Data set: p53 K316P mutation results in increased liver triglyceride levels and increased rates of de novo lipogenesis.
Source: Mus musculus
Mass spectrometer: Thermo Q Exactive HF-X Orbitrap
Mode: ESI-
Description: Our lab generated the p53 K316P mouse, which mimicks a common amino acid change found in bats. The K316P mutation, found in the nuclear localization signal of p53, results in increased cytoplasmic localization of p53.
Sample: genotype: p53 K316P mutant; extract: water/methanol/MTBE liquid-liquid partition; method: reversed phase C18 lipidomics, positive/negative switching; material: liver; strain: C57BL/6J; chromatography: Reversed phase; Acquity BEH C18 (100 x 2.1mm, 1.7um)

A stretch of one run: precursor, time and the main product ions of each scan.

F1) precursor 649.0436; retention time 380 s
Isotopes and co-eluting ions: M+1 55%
strong (>30%): 60.9817 302.2355 435.0179 649.0423
medium (5-30%): 78.0782 143.9649 163.8813 172.8084 301.3382

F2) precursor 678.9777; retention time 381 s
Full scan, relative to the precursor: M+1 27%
strong (>30%): 166.9921
medium (5-30%): 60.9801 60.9831 238.0088 302.2424 314.9857

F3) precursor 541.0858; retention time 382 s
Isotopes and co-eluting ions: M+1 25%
strong (>30%): 213.0142 497.0974
medium (5-30%): 60.9889 98.1236 195.0232

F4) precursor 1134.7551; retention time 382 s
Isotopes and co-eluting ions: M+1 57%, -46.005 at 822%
strong (>30%): 185.7969 193.8134 605.9907 820.2003 1062.4559

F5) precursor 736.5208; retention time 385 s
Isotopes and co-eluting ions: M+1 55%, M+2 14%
strong (>30%): 60.0447 60.9830 159.8260 179.0275 302.1929 454.0639 736.5200

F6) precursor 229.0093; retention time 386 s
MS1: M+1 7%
strong (>30%): 229.0091

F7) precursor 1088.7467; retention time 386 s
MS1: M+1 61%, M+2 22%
strong (>30%): 101.0716 143.1033 143.1179 155.0813 186.1249 197.1293 256.2034 302.1916 705.7559 893.6079 1088.7404

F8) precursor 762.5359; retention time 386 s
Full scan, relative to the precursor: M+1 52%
strong (>30%): 60.9803 60.9834 271.2660 525.0364 618.5948 762.5333

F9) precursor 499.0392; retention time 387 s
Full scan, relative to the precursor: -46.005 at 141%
strong (>30%): 453.0338
medium (5-30%): 53.9192 53.9256 213.0144 220.1139 478.9952

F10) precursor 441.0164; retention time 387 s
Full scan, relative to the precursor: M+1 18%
strong (>30%): 441.0166
medium (5-30%): 60.9921 302.1965
weak (<5%): 99.8613 262.0461 281.7702

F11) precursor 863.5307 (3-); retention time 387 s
strong (>30%): 435.0228

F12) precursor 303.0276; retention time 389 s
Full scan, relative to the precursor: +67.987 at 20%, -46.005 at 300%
strong (>30%): 257.0215 282.9826
medium (5-30%): 216.9893 235.0001 242.9881 254.9857 262.9944
